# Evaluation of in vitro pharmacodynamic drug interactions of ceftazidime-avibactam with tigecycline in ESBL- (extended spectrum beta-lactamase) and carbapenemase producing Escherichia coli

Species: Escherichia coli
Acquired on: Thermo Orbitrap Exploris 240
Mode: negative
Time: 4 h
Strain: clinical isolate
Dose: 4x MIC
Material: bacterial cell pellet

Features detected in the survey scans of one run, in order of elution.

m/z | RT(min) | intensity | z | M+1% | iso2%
61.0182 | 9.47 | 2.1e6 | - | - | -
89.0245 | 9.47 | 3.2e5 | - | - | -
129.9760 | 9.47 | 1.5e5 | - | - | -
61.0182 | 9.52 | 2.1e6 | 1 | 4 | -
156.9911 | 9.52 | 7.5e5 | - | - | -
83.0252 | 9.53 | 5.1e5 | - | - | -
168.0029 | 9.54 | 7.0e4 | - | - | -
73.0296 | 9.58 | 3.7e5 | - | - | -
141.0409 | 9.59 | 8.4e4 | - | - | -
121.9442 | 9.62 | 7.7e4 | - | - | -
156.9911 | 9.63 | 7.3e5 | - | - | -
65.0146 | 9.65 | 1.4e5 | - | - | -
141.0414 | 9.65 | 8.8e4 | - | - | -
127.0015 | 9.69 | 1.1e6 | - | - | -
136.8634 | 9.69 | 8.1e4 | - | - | -
215.0676 | 9.70 | 6.8e4 | - | - | -
61.0182 | 9.71 | 2.0e6 | - | - | -
77.0285 | 9.71 | 1.0e5 | - | - | -
116.9727 | 9.73 | 1.5e5 | - | - | -
142.0204 | 9.76 | 6.9e5 | - | - | -
77.0286 | 9.77 | 1.6e6 | - | - | -
73.0296 | 9.77 | 3.8e5 | - | - | -
61.0182 | 9.78 | 1.9e6 | - | - | -
162.0063 | 9.78 | 1.4e5 | - | - | -
156.0281 | 9.78 | 9.0e4 | - | - | -
83.0252 | 9.79 | 4.7e5 | - | - | -
89.0245 | 9.79 | 3.7e5 | - | - | -
159.0318 | 9.79 | 3.5e5 | - | - | -
140.9947 | 9.79 | 7.2e4 | - | - | -
148.9704 | 9.79 | 6.8e4 | - | - | -
74.0248 | 9.80 | 5.5e5 | - | - | -
172.9581 | 9.80 | 2.5e5 | - | - | -
119.9472 | 9.80 | 2.4e5 | - | - | -
320.0479 | 9.80 | 1.1e5 | - | - | -
388.0745 | 9.80 | 9.0e4 | 1 | 11 | -
293.0288 | 9.80 | 8.9e4 | - | - | -
323.0381 | 9.80 | 7.0e4 | - | - | -
154.9476 | 9.80 | 6.9e4 | - | - | -
77.0286 | 9.82 | 1.8e6 | - | - | -
180.9238 | 9.82 | 1.0e5 | - | - | -
264.1468 | 9.82 | 1.0e5 | - | - | -
61.0182 | 9.83 | 2.0e6 | - | - | -
155.0020 | 9.86 | 2.8e5 | - | - | -
230.0397 | 9.87 | 1.2e5 | - | - | -
61.0183 | 9.88 | 1.9e6 | - | - | -
179.0564 | 9.88 | 1.7e5 | 1 | 11 | -
145.0621 | 9.89 | 3.1e5 | 1 | 5 | -
137.1047 | 9.89 | 2.2e5 | - | - | -
227.0652 | 9.90 | 9.9e4 | - | - | -
61.0182 | 9.91 | 2.0e6 | - | - | -
134.8663 | 9.91 | 9.4e4 | - | - | -
61.0182 | 9.97 | 2.0e6 | - | - | -
116.9727 | 9.97 | 1.2e5 | - | - | -
201.0257 | 9.98 | 9.2e5 | - | - | -
125.0434 | 9.99 | 3.4e5 | - | - | -
134.8651 | 10.00 | 1.6e5 | - | - | -
73.0296 | 10.01 | 3.8e5 | - | - | -
125.0433 | 10.02 | 3.8e5 | 1 | 6 | -
83.0252 | 10.02 | 3.5e5 | - | - | -
132.8681 | 10.02 | 2.8e5 | - | - | -
130.9924 | 10.02 | 1.8e5 | - | - | -
284.1367 | 10.02 | 1.4e5 | 1 | 13 | -
141.0207 | 10.02 | 9.5e4 | - | - | -
203.0233 | 10.07 | 1.1e5 | 1 | 11 | -
242.0857 | 10.09 | 9.2e4 | - | - | -
108.0426 | 10.10 | 1.1e6 | - | - | -
83.0252 | 10.11 | 3.4e5 | - | - | -
61.0182 | 10.13 | 2.0e6 | - | - | -
232.9249 | 10.13 | 9.2e4 | - | - | -
77.0286 | 10.14 | 5.5e5 | - | - | -
154.0624 | 10.14 | 8.5e4 | - | - | -
61.0182 | 10.15 | 2.0e6 | - | - | -
245.0601 | 10.15 | 3.6e5 | - | - | -
166.0013 | 10.15 | 1.6e5 | - | - | -
251.0775 | 10.15 | 7.8e4 | - | - | -
190.0457 | 10.16 | 6.9e5 | 1 | 2 | -
291.1143 | 10.16 | 1.6e5 | - | - | -
282.0078 | 10.16 | 1.1e5 | - | - | -
160.0825 | 10.18 | 1.8e6 | - | - | -
239.0743 | 10.18 | 9.3e5 | - | - | -
77.0286 | 10.18 | 5.9e5 | - | - | -
179.0384 | 10.18 | 1.2e5 | - | - | -
107.0392 | 10.18 | 1.2e5 | - | - | -
272.0488 | 10.18 | 8.4e4 | - | - | -
61.0182 | 10.19 | 2.0e6 | - | - | -
250.9818 | 10.19 | 1.1e5 | - | - | -
156.9911 | 10.20 | 5.8e5 | - | - | -
61.0182 | 10.22 | 1.9e6 | - | - | -
73.0296 | 10.23 | 3.9e5 | - | - | -
83.0252 | 10.23 | 3.3e5 | - | - | -
278.0007 | 10.23 | 9.0e4 | - | - | -
259.1301 | 10.26 | 1.3e5 | 1 | 14 | -
377.0924 | 10.26 | 9.2e4 | - | - | -
127.0014 | 10.28 | 4.7e5 | - | - | -
286.9122 | 10.28 | 6.9e4 | - | - | -
321.0497 | 10.30 | 8.3e4 | 1 | 13 | -
156.9911 | 10.32 | 6.5e5 | - | - | -
155.0020 | 10.32 | 3.3e5 | - | - | -
65.0146 | 10.32 | 1.6e5 | - | - | -
116.9287 | 10.34 | 1.1e5 | - | - | -
